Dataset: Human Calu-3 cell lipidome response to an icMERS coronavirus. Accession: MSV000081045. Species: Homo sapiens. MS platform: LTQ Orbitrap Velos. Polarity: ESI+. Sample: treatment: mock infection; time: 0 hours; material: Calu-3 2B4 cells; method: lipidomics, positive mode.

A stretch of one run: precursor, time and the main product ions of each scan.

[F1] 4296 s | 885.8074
30-100%: 538.6081,868.8571
5-30%: 537.6247,601.6246,611.6079,612.6305,626.6006,867.9675
0-5%: 289.2632,313.2715,536.6611,563.6082,564.7099,579.6099,602.7791,603.6414,625.5994,627.6739,628.6412,629.5798,640.7090

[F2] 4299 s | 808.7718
30-100%: 184.0730
5-30%: 90.1063,128.0916,146.9826,148.9686,165.1277,200.0294,200.0425,224.9092,280.9942,292.2108,438.7383,449.4778,478.5553,504.3796,535.4733,537.4862,549.4843,568.8187

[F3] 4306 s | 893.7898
30-100%: 563.5757,611.5679
5-30%: 313.2271,591.5916,592.5595,593.5662,594.6207,606.5900,637.6320,651.6101,653.5900,875.8858,876.8647
0-5%: 295.1920,369.2729,578.5462,579.5670,580.5825,605.6454,607.6033,619.7241,620.6828

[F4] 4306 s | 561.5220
30-100%: 289.2465,307.2634,543.5956
5-30%: 121.0618,122.9820,125.0211,134.9920,137.0376,149.0364,151.0248,163.0897,165.1530,177.1393,179.0875,191.2123,205.1054,207.1571,219.1378,233.2787,237.2746,279.3487,295.2592

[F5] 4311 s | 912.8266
30-100%: 627.6186,628.6533,629.6442,895.9036
5-30%: 287.2445,563.6132,564.6233,565.6501,579.6657,600.6319,601.6779,607.7807,608.7362,612.6001,613.6235,626.6523,630.6558,653.7317,654.6500,655.6619,656.6826,894.9522

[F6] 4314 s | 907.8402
30-100%: 579.6372,605.6721,606.6580,607.6676,608.6580,890.9216
5-30%: 577.6529,578.6423,580.6454,603.6967,604.6506,632.6880,633.7050,634.6674
0-5%: 609.5636,625.7462,631.6509,635.7283,872.9729,889.8969

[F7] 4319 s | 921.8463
30-100%: 577.5570,579.5735,593.6949,605.5674,861.7651,863.5923,865.7117,903.8792,904.7819
5-30%: 311.2742,551.6537,576.6050,578.5861,592.7255,594.6015,606.6391,621.6166,622.6977,633.6396,637.5813,639.7427,902.8947

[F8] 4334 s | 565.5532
30-100%: 239.1570,253.1894,281.3329,291.3045,505.1900,547.5169,548.5047
5-30%: 123.0098,127.1218,137.0154,141.1092,155.1358,165.1501,183.1228,225.2526,263.3011,282.2918,297.2800,307.3392,506.0596,507.4112,557.1054

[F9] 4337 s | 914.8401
30-100%: 897.9341
5-30%: 565.6838,566.6752,567.6442,612.7376,613.6404,641.6999,897.0798
0-5%: 564.6936,593.7888,611.6912,615.7563,626.7244,627.6337,629.7051,630.7014,631.7715,640.7473,654.7850,655.6727,657.7358,896.0648

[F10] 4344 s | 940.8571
30-100%: 923.8844
5-30%: 591.6459,592.6212,593.6077,640.6128,641.6312,923.0969
0-5%: 315.3002,607.6146,608.7108,612.6166,613.6024,627.6973,639.5908,652.6588,653.5955,654.6354,655.6229,656.6967,683.6830,880.7338,922.0810

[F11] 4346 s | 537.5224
30-100%: 225.1504,263.2341,281.1888,297.3252
5-30%: 113.1012,123.1320,127.1106,136.9902,141.0544,151.1147,155.1506,165.1786,169.1190,183.1736,207.2472,239.2276,253.2668,291.2903,309.3826,520.1332
0-5%: 193.1604,282.1477

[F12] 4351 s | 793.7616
30-100%: 184.0131,522.4691,652.6763,653.7414,733.4811,735.7040,761.9273,775.6205,776.8027,784.5831
5-30%: 463.4171,493.4750,494.5402,536.6608,577.5828,624.9063,635.0370,647.6351,669.7982,720.0584,730.9656,751.6598

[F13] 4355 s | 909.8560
30-100%: 606.6959,607.6895,608.6560,609.6369
5-30%: 578.6420,579.6470,580.6401,581.6509,582.6517,605.6869,610.6462,634.6945,635.6783,636.6885,892.9509
0-5%: 552.6382,553.6435,554.5907,577.6490,633.7325,663.7341,891.9959

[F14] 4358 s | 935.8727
30-100%: 579.5948,605.6475,606.6126,607.6166,608.6213,632.6545,633.6446,634.6633,635.6338,636.6291,661.6743,918.8799
5-30%: 550.5383,551.6237,577.6172,578.6061,580.5942,604.6187,660.6838,662.6630,663.6493,917.8944

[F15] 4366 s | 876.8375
30-100%: 577.6057,603.6483
5-30%: 575.6195,605.6902,859.8197
0-5%: 537.6949,549.6218,551.6720,563.7101,579.6548,589.7585,591.7081,631.7842,841.6885

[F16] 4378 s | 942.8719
30-100%: 925.9102
5-30%: 593.7192,594.7136,595.7053,640.6833,641.7776,669.7482
0-5%: 589.7420,612.7546,613.6681,620.7666,621.7566,626.6446,627.7250,639.7212,643.7222,645.7820,654.7883,655.7034,657.8421,668.7770,924.1358

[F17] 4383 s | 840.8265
30-100%: 566.8702,567.7158,822.8622
5-30%: 419.5107,489.6918,502.5123,539.7432,565.6230,584.8364,593.5981,708.8693,712.8481,713.8759,780.7634,781.8687,782.8122,783.8961,784.9128,793.6557,804.8254,805.9677,823.8685

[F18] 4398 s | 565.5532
30-100%: 239.2701,281.2856,297.2762,309.3093,547.5511,548.5448
5-30%: 113.0127,141.1196,155.0269,169.1327,183.1774,211.1196,225.2107,253.3173,291.2910,310.3132,505.3799

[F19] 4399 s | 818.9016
30-100%: 562.6284,818.9055
5-30%: 296.3312,506.5658,534.5973,563.6318,590.6595,591.6633,800.8958,801.8989
0-5%: 268.3001,324.3628,352.3939,507.5688,510.5614,535.6005,538.5923,548.6128,566.6232,567.6257,576.6443,594.6549

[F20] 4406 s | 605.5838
30-100%: 265.2564,293.3638,349.3938,587.5377,588.6852
5-30%: 135.0443,163.1449,183.1441,219.2153,247.2132,266.2856,323.3764,331.4100,335.3865,341.3608,377.6821,475.4288,531.6236,545.3986,546.4701,547.5679,569.6974

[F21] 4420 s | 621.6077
30-100%: 127.1113,140.9790,169.1344,183.1506,211.1994,225.1574,239.2578,297.2386,309.3376,337.2339,346.3722,347.3278,363.3572,364.3670,365.4208,393.3880,603.5658,604.6498
5-30%: 197.1098,281.2404,338.4202,392.4161

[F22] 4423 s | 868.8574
30-100%: 850.8398,851.8810
5-30%: 508.5330,553.2973,560.7899,567.6574,571.7396,576.7147,587.5002,593.5418,594.8364,595.8290,613.5371,623.6609,662.6063,675.6633,783.8338,809.1260,821.5220,836.9794,840.9952,859.4464

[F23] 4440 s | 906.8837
30-100%: 184.0730,606.5505
5-30%: 91.0958,95.0852,124.9992,185.0770,245.1072,400.4012,460.8115,460.8477,465.1874,467.7223,514.9053,580.5447,605.5474,608.5700,622.7133,633.5574,658.8701,781.4374,786.0349

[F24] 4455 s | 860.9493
30-100%: 843.2098,843.9694
5-30%: 370.3916
0-5%: 185.0161,195.1319,197.2271,209.1580,211.2141,225.2537,239.1281,253.2139,267.2825,281.2885,538.7444,563.5976,604.6961,841.9982,844.5867

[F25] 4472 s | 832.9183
30-100%: 355.1336,814.8264,815.9180
5-30%: 184.0948,185.0654,281.1392,336.3498,356.1461,429.1371,561.6687,577.3969,673.6112,688.9218,772.3061,772.9686,776.7620,790.7097,791.5773,797.8507,801.0333,816.8224
0-5%: 282.0447

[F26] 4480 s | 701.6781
30-100%: 391.4037,401.4439,419.4135,683.6311
5-30%: 191.2220,219.1649,233.2326,247.2485,277.2616,289.3179,303.3617,307.1447,321.3022,331.3599,335.3687,351.3790,363.4247,364.3150,373.3566,684.6244,685.7197,693.0974

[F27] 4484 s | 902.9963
30-100%: 902.9959
5-30%: 97.1006,184.0732,603.5303
0-5%: 215.8989,245.2971,254.1017,265.2514,282.3166,357.7562,528.1097,541.0958,553.7696,557.3976,752.1467,769.8330

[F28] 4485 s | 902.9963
30-100%: 885.9484
5-30%: 603.6750,666.9247,884.9009
0-5%: 181.1633,183.1461,197.1840,211.1925,225.0993,239.2052,365.4005,577.6331,579.6230,605.7094,629.6837,646.9125,665.8766,842.8600,860.0645,883.8175,886.6344,893.4661

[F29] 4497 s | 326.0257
30-100%: 266.0780,267.0379,308.1885,309.2792
5-30%: 236.2459,251.2018,268.1162,284.2469,317.3953
0-5%: 95.9716,163.1290,179.1766,200.0608,206.0354,234.2775,238.1453,249.8513,255.2419,265.1342,270.2793,283.1102,298.3665

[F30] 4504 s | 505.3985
30-100%: 487.4363
5-30%: 154.8358,253.1566,377.4063,443.2872,445.4092,447.3441,449.3975,459.7012,461.8246,469.5551,488.5195,496.7658,497.4658
0-5%: 171.0889,277.0501,370.7579,375.4614,388.2801,417.4427,463.5260,470.4373

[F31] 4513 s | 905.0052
30-100%: 590.6579,591.6622,647.7248,885.9903,905.0037
5-30%: 184.0732,352.3932,353.3961,577.6450,592.6674,595.6569,646.7219,648.7260,886.9919
0-5%: 296.3309,297.3337,338.3773,576.6446,594.6514,619.6941,633.7052,651.7187

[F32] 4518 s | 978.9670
30-100%: 331.1950,454.3539,565.5827,574.5786,593.8522,606.0938,608.8474,631.6472,633.8375,651.5345,677.7335,696.6509,705.8038,719.7013,799.7589,881.2905,917.2161,919.1144,920.8718,944.0084,961.0850,962.0034

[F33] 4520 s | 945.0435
30-100%: 927.3755,928.0623
5-30%: 926.1323
0-5%: 197.0547,209.1792,211.1622,239.1733,251.3075,253.2017,437.4022,503.4598,643.8116,645.9319,647.5599,746.7767,761.8032,871.6055,884.5212,886.8487,892.2383,909.9158,928.7814

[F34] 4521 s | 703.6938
30-100%: 184.0730
5-30%: 97.1009,339.2887,340.2939,703.6974
0-5%: 96.8657,109.1012,111.1171,148.0390,170.1787,262.0762,433.2213,623.1230

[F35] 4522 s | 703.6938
30-100%: 184.0072,364.3560,365.2626,685.7130,686.6525
5-30%: 239.2444,281.2129,347.2887,405.3919,431.3513,438.0953,547.4876,574.4482,629.4756,643.5629,644.4709,645.4009,658.9845,667.8001,673.0878,687.5803,695.0968

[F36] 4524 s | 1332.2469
30-100%: 694.6499,1314.5275,1315.3253
5-30%: 503.4587,531.5220,639.8553,722.9589,723.8007,738.3516,750.7767,818.9197,859.8020,874.9559,943.4097,999.9615,1035.2010,1218.4261,1231.3335,1270.9355,1272.4238,1274.2896,1315.9399

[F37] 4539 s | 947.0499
30-100%: 929.5563,930.1856
5-30%: 216.0249,253.2721,338.2420,591.6392,647.7058,673.7788,858.9250,862.3511,888.5441,928.2699
0-5%: 211.1115,238.0766,239.1232,321.2570,457.4708,624.7305,692.2849,791.8044,850.0005,889.3661

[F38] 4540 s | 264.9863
30-100%: 247.1978
5-30%: 109.1292,137.1348,163.1414,177.1494,191.1709,193.1278,205.2319,207.1788,209.1462,223.1544
0-5%: 81.0185,95.1188,125.1324,151.1428,163.8835,167.1244,169.1204,173.1894,219.1551,222.1296,246.2117

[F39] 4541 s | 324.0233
30-100%: 263.9526,265.0789,266.0328,306.2181
5-30%: 123.0716,137.0823,156.0859,169.0985,180.1055,250.0287,267.0575,268.2908,282.2040,289.2304,305.1581,307.3275
0-5%: 197.9569,244.0477,283.0251,292.0572,295.3607,296.3638

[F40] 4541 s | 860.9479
30-100%: 860.9496
5-30%: 296.3305,300.3256,356.3881
0-5%: 184.0730,272.2970,282.3146,328.3575,338.3763,352.3932,842.9404

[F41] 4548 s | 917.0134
30-100%: 859.0773,899.0031,900.0527
5-30%: 309.3492,367.2657,450.5493,487.4561,591.6426,603.8289,654.2736,661.4981,662.7972,782.7499,787.3217,831.8821,840.0074,846.3311,855.1019,856.9185,874.2725,887.1301,908.1370

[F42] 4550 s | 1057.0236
30-100%: 1022.2639,1040.1750
5-30%: 537.4345,594.6907,638.4082,671.8388,772.4957,785.9273,797.0381,797.7980,805.7740,829.8975,867.7419,885.3040,894.8390,969.0167,969.8065,981.3948,997.1970,999.2301,1013.9397,1038.9340

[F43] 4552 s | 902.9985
30-100%: 603.5725,885.9717
5-30%: 843.7630,844.6993,868.0157,884.9538
0-5%: 378.3393,577.4848,591.9128,601.6547,604.6928,620.8490,621.7006,646.9285,647.8647,840.6508,866.8008,886.6135,893.9954,895.6928

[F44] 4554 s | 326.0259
30-100%: 265.9981,266.9970,308.1581
5-30%: 185.1310,246.2885,251.0927,262.2829,285.2248,298.0887,309.2801
0-5%: 123.1301,126.0937,137.8613,139.1505,140.0812,183.1981,210.1808,223.0986,252.1590,268.1075,280.2773,284.3393

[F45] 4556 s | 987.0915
30-100%: 968.9081,970.1122
5-30%: 446.7560,541.5265,553.5580,563.6014,603.7045,687.7471,824.4037,927.0527,927.7562
0-5%: 197.1858,432.1284,661.5943,744.5637,748.5475,801.2153,817.9426,873.0275,902.7194,916.6096,943.0287

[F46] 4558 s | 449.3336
30-100%: 141.1411,142.1280,290.1575,291.2477,431.3700,432.3286
5-30%: 99.0759,100.1132,289.2299,307.3187,308.1831,309.2946,347.0330,389.3148,391.1839,403.4345,405.2918,413.4588,433.2860
0-5%: 150.0913,319.3578,390.2929

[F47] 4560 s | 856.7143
30-100%: 183.9987
5-30%: 797.0549,797.7949,838.9279,839.6592
0-5%: 325.3466,397.3417,419.1808,437.2617,504.7576,573.6504,583.9196,600.8660,648.4515,694.7739,715.7482,755.1108,796.0181,798.6758,812.6350,821.4588,847.4601

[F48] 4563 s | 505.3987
30-100%: 487.4747,496.9216
5-30%: 269.1429,333.3181,417.2416,418.4221,445.4345,447.0722,449.5479,469.5127,488.4590
0-5%: 265.2263,280.9198,282.9989,353.3378,373.3794,381.3190,411.1401,419.3592,459.4430,484.5157,489.2035

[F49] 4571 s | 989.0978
30-100%: 971.2466,972.0983
5-30%: 379.0974,531.6265,577.6186,605.5444,620.8121,661.6177,681.4727,687.6190,689.6010,694.4828,743.6071,844.8624,875.0104,882.5375,903.9312,926.9523,928.9616,934.0506,961.9395,970.3969

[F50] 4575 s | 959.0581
30-100%: 646.7220,959.0598
5-30%: 352.3939,647.7249,941.0491,942.0518
0-5%: 113.8993,155.0183,171.1022,212.9004,353.4008,389.0667,557.6580,632.7078,650.7143,651.7256,700.4716

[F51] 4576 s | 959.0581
30-100%: 941.0309,942.1342
5-30%: 356.4080,646.7857,647.8466,659.5762,874.7360,896.9376,898.7472,899.6840,900.6523,916.7983
0-5%: 489.5543

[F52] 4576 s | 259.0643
30-100%: 259.0650
5-30%: 217.0176
0-5%: 90.8601,91.9843,98.9479,107.9115,114.9134,135.9134,156.9606,174.7900,246.8900

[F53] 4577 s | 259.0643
30-100%: 146.9897,199.1721,217.0421,241.1334,242.1873
5-30%: 121.0842,123.1035,134.0885,149.0859,155.1679,157.0452,166.0728,171.1049,173.1282,174.1744,185.1563,189.1194,201.1383,203.1354,215.1248,224.1349,231.1853

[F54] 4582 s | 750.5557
30-100%: 301.3376,364.2740,387.3322,390.3286,732.7581
5-30%: 302.3232,343.0200,361.3990,385.4022,392.3164,523.4740,627.2537,640.9216,656.4873,662.0073,665.2043,690.5740,692.4148,707.7408,714.9252,715.6967,733.9225

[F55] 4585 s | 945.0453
30-100%: 926.8731,928.1002
5-30%: 884.6411,885.6829
0-5%: 547.8787,595.9003,598.7742,619.6600,646.1693,662.0397,671.6705,772.7324,782.9730,783.5998,813.8887,843.9258,860.4659,870.8816,882.8380,888.0790,899.1796,935.5309

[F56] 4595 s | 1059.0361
30-100%: 1041.2281,1042.2781
5-30%: 524.3820,562.5035,592.3738,657.3633,679.5051,703.8058,757.6668,819.0157,869.0328,870.9032,880.1249,885.4343,917.0392,935.9348,973.9590,978.7223,987.7089,998.7631,1017.3579,1023.6390

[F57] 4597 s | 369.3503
30-100%: 135.0081,146.9809,161.0424,175.0874,189.1017,203.1980,215.1187,219.2188,233.2115,243.1703,257.1897,259.2488,273.3041,287.2179,309.1951,351.3009,352.2703
5-30%: 217.1584,229.1247,245.1852,299.3568,313.3600

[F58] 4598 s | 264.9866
30-100%: 222.9767,223.9779,224.9787,264.9865
5-30%: 221.9926
0-5%: 109.1015,123.1162,151.1482,207.0020,247.1316,247.2414,247.9723,248.9715

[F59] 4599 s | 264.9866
30-100%: 247.2082
5-30%: 123.0212,149.0324,176.9973,205.1612,219.1888,221.1370,223.1348,229.2135,237.2229,246.2431
0-5%: 97.0792,110.9967,135.1064,151.0585,165.1587,173.1324,189.1442,193.0406,207.2429,209.0994,248.1729

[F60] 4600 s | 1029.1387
30-100%: 1010.9436,1012.0807
5-30%: 227.2210,431.4240,548.4247,655.6494,685.5176,772.8615,971.1841,971.8884,984.8662,993.7013
0-5%: 711.7845,742.4573,771.6605,897.5052,905.1143,908.2261,927.0126,943.6606,998.7655,1012.7682

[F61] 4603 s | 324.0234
30-100%: 263.9968,265.0054,306.3133
5-30%: 97.0434,179.1427,212.0743,266.1259,281.1332,282.1530,288.3557,289.2670,296.3347,305.3149,307.3129
0-5%: 164.9174,169.0996,219.1823,221.0592,238.2374,250.0585,280.3199,282.9948

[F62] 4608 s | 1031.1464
30-100%: 1013.3588,1031.1389
5-30%: 193.0869,326.0730,370.3240,383.2778,485.1903,559.5886,600.6713,675.7587,717.8087,807.8450,859.0732,899.5872,932.9123,947.1689,956.8260,982.7625,995.6316,1014.2027,1014.8704,1022.4410

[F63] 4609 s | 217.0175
30-100%: 155.0435,157.1320,173.0573,199.0550
5-30%: 111.0244,115.0808,121.0719,129.1079,129.9906,157.9644,158.9888,175.1035,189.2186
0-5%: 107.0813,119.0821,133.1356,135.1614,144.9348,147.1898,175.9126,181.1727,200.0525
